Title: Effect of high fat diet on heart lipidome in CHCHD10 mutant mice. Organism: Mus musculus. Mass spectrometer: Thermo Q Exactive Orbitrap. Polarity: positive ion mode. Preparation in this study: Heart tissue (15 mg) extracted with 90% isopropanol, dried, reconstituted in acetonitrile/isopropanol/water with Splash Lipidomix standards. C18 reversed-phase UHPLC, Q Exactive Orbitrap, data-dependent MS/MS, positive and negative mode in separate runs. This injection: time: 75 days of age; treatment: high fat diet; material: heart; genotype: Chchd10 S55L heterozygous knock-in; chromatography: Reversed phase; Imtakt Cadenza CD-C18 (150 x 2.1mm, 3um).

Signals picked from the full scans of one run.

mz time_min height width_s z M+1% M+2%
438.298 6.90 2.6e7 8 1 24 4
428.373 7.00 2.5e7 8 1 29 4
464.313 7.06 1.3e7 10 1 25 4
454.389 7.08 2.1e7 8 1 31 5
298.346 7.12 1.2e7 11 1 22 2
524.371 7.18 3.4e7 10 1 29 5
284.331 7.18 7.3e6 9 1 20 2
472.400 7.31 6.9e6 11 1 31 5
480.405 7.33 6.7e6 10 1 32 -
524.371 7.48 2.5e9 10 1 29 5
1047.733 7.48 2.7e8 8 1 59 19
506.359 7.48 7.9e6 7 1 34 -
1069.715 7.50 4.8e7 10 1 61 19
1085.688 7.50 7.4e6 9 1 55 21
546.352 7.56 8.1e7 15 1 30 6
562.326 7.56 2.5e7 15 1 31 8
550.386 7.56 7.9e6 9 1 29 -
482.324 7.80 2.4e8 9 1 27 5
963.639 7.80 4.0e7 8 1 54 17
464.313 7.80 6.5e6 9 1 26 4
504.305 7.81 2.9e7 12 1 26 5
985.621 7.81 1.2e7 9 1 54 17
520.280 7.81 7.9e6 10 1 25 8
696.525 7.89 7.0e6 9 1 40 10
652.500 8.07 7.0e6 10 1 41 9
885.367 8.38 9.1e6 8 1 58 18
902.394 8.38 7.6e6 8 1 58 18
456.405 8.48 1.2e7 10 1 30 5
482.420 8.48 1.1e7 10 1 33 6
466.329 8.50 2.1e7 10 1 26 4
338.341 12.49 6.7e7 10 1 24 3
675.675 12.49 2.8e7 10 1 51 12
878.568 13.06 8.3e6 11 1 56 18
778.537 13.56 7.5e6 13 1 49 -
854.568 13.68 3.1e7 12 1 58 17
780.552 13.68 1.3e7 13 1 48 13
804.552 13.98 9.8e6 28 1 50 -
701.557 14.20 2.6e7 12 1 45 12
754.536 14.20 8.8e6 13 1 53 12
852.548 14.24 6.6e7 15 1 55 15
830.567 14.26 9.1e8 13 1 53 15
868.523 14.28 1.8e7 13 1 53 21
780.552 14.41 1.5e7 21 1 48 -
599.502 14.41 8.6e6 13 1 45 11
876.557 14.41 8.5e6 13 1 55 17
881.512 14.41 6.7e6 12 1 49 16
902.573 14.57 1.1e7 12 1 52 16
625.518 14.57 8.5e6 12 1 43 11
907.528 14.57 7.5e6 13 1 51 16
804.552 14.59 1.4e7 12 1 49 -
730.536 14.61 2.6e7 14 1 45 11
792.552 14.81 7.2e6 13 1 56 17
856.582 14.85 1.3e7 14 1 54 16
844.523 14.90 1.3e7 14 1 49 19
806.567 14.92 7.9e8 13 1 51 15
828.549 14.92 5.4e7 15 1 51 -
832.582 15.06 6.1e7 13 1 53 16
756.552 15.06 4.4e7 23 1 46 12
788.521 15.08 6.9e7 13 1 50 14
780.552 15.08 3.1e7 13 1 49 -
810.501 15.10 1.5e7 13 1 50 13
689.558 15.16 2.3e7 14 1 42 11
856.583 15.31 7.3e6 14 1 52 -
820.523 15.33 1.5e7 16 - - -
804.549 15.35 6.3e7 16 1 49 -
782.568 15.39 1.4e9 14 1 49 13
847.602 15.39 1.1e7 12 1 46 15
821.526 15.39 7.5e6 16 - - -
570.546 15.41 1.7e7 12 1 40 9
768.553 15.49 6.8e6 14 1 52 14
575.502 15.55 1.8e7 12 1 40 8
764.543 15.55 1.2e7 10 1 46 12
719.568 15.56 1.0e7 13 1 48 12
769.498 15.56 9.0e6 12 1 42 12
531.407 15.58 1.3e7 20 1 34 5
1181.750 15.70 8.0e6 14 1 70 26
764.521 15.76 3.6e7 12 1 47 12
786.502 15.76 6.8e6 12 1 49 -
755.555 15.78 3.0e7 14 - - -
858.599 15.78 1.2e7 12 1 55 16
756.554 15.82 4.2e7 14 1 41 -
854.565 15.86 1.1e7 8 1 54 16
744.552 15.90 1.4e7 12 1 47 11
844.524 15.93 1.3e7 24 1 52 22
828.549 15.95 6.0e7 23 1 51 18
806.568 16.03 3.7e9 14 1 51 16
807.633 16.05 7.1e6 15 - - -
759.587 16.07 1.7e7 12 1 43 13
570.546 16.11 3.2e7 12 1 37 9
806.631 16.11 1.5e7 15 - - -
770.568 16.13 1.1e7 15 1 41 16
832.583 16.17 3.5e8 13 1 53 16
740.521 16.18 4.4e7 13 1 44 12
928.590 16.18 1.5e7 12 1 53 17
651.534 16.18 9.9e6 13 1 54 14
854.564 16.24 1.1e7 12 1 57 18
772.526 16.26 3.2e7 10 1 52 13
706.537 16.38 8.4e7 14 1 44 11
725.555 16.38 4.9e7 9 1 42 10
703.574 16.44 1.1e9 12 1 44 11
858.598 16.44 2.6e7 10 1 57 17
858.525 16.47 1.5e7 10 1 58 17
836.542 16.51 3.3e8 13 1 53 17
732.553 16.51 9.7e7 24 1 43 10
651.534 16.51 7.6e6 13 1 54 12
738.646 16.53 2.5e8 13 1 45 11
737.640 16.53 1.0e7 13 - - -
804.550 16.57 2.4e7 10 1 50 -
782.644 16.61 2.3e7 13 1 47 15
782.509 16.61 1.7e7 7 1 49 22
782.665 16.61 8.8e6 15 - - -
782.568 16.65 4.0e9 13 1 49 14
904.589 16.72 4.8e8 13 1 52 17
627.534 16.72 4.5e8 11 1 44 11
887.563 16.72 2.3e8 13 1 53 16
729.589 16.72 2.1e8 13 1 45 11
808.583 16.74 1.5e9 13 1 51 14
909.545 16.76 1.1e7 17 - - -
764.521 16.80 7.0e8 10 1 47 13
623.503 16.80 9.9e6 10 1 46 15
930.604 16.80 9.4e6 13 1 56 -
834.599 16.82 5.5e7 34 1 55 16
786.502 16.82 6.3e6 9 1 48 -
748.526 16.86 1.0e7 11 - - -
790.537 16.88 5.0e8 11 1 53 15
790.572 16.95 5.7e8 13 1 53 14
758.569 16.97 4.6e9 14 1 47 12
780.551 16.97 2.1e7 17 1 53 -
880.590 17.03 4.5e7 11 1 50 18
863.563 17.03 2.5e7 11 1 51 18
812.542 17.05 9.1e7 14 1 54 16
603.534 17.05 5.3e7 11 1 49 10
766.558 17.07 5.3e7 11 1 45 13
577.518 17.09 1.0e8 13 1 41 9
749.533 17.09 2.3e7 13 1 48 13
784.584 17.10 2.7e9 13 1 49 14
816.588 17.10 5.9e7 14 1 54 -
820.583 17.10 4.0e7 13 1 56 16
838.557 17.10 2.5e7 14 1 53 14
784.644 17.14 1.0e7 14 - - -
816.552 17.14 8.4e6 9 1 47 18
796.581 17.24 6.8e6 12 1 49 22
705.589 17.26 8.2e7 10 1 45 11
835.602 17.28 3.4e7 23 - - -
762.503 17.28 8.0e6 9 1 53 -
792.589 17.32 4.7e8 10 1 52 14
740.522 17.32 2.5e8 12 1 46 12
788.544 17.33 5.0e7 13 1 45 -
830.567 17.33 7.9e6 13 1 50 -
818.604 17.35 9.7e7 11 1 53 15
720.553 17.35 1.9e7 10 1 44 12
808.583 17.37 8.1e8 11 1 51 -
766.538 17.41 5.1e8 10 1 48 13
625.519 17.41 7.2e6 11 1 48 -
753.613 17.43 4.4e8 11 1 44 12
834.599 17.43 6.7e7 22 - - -
752.606 17.43 2.7e7 10 - - -
629.550 17.47 6.8e7 10 1 47 10
717.590 17.47 6.4e7 11 1 47 11
889.579 17.47 3.2e7 11 1 53 14
792.555 17.47 1.8e7 15 1 43 12
906.605 17.49 6.3e7 11 1 52 16
766.573 17.51 6.9e8 13 1 50 13
746.569 17.51 3.1e7 13 1 48 11
796.583 17.58 1.6e8 10 1 51 14
716.522 17.64 2.0e8 10 1 47 11
822.599 17.64 1.8e7 11 1 56 13
743.605 17.66 1.1e7 11 1 43 12
770.508 17.68 1.7e7 14 1 51 15
748.527 17.70 1.3e9 10 1 49 13
607.508 17.70 8.5e6 10 1 51 10
742.538 17.72 2.6e8 10 1 48 12
838.558 17.72 5.0e7 13 1 53 15
778.536 17.72 2.6e7 10 1 45 15
774.542 17.79 5.7e8 10 1 50 13
814.558 17.79 2.1e7 13 1 44 10
768.589 17.81 2.5e8 9 1 48 12
796.525 17.81 1.2e7 9 1 49 -
742.573 17.83 1.7e8 8 1 47 12
804.588 17.83 1.0e7 9 1 50 17
794.604 17.85 2.3e8 9 1 52 14
772.584 17.85 2.1e8 9 1 47 9
798.599 17.85 1.9e7 10 1 52 13
810.600 17.89 3.0e8 13 1 51 15
820.621 17.89 1.2e7 14 1 52 13
915.597 17.91 6.8e6 10 1 86 -
932.622 17.93 1.7e7 10 1 57 19
860.615 17.93 1.3e7 13 1 61 -
655.566 17.95 1.6e7 11 1 42 13
834.600 17.97 5.2e9 13 1 54 16
856.581 17.97 3.2e7 17 1 54 19
766.537 17.99 1.0e8 13 1 51 -
629.549 17.99 2.1e7 10 1 47 11
906.605 17.99 1.8e7 11 1 56 16
889.580 18.00 9.8e6 9 1 45 -
536.165 18.02 9.5e6 11 1 49 30
777.561 18.04 1.5e7 11 1 32 -
792.553 18.06 9.0e7 9 1 45 14
711.565 18.06 8.9e7 9 1 41 10
550.628 18.06 7.3e6 11 1 41 11
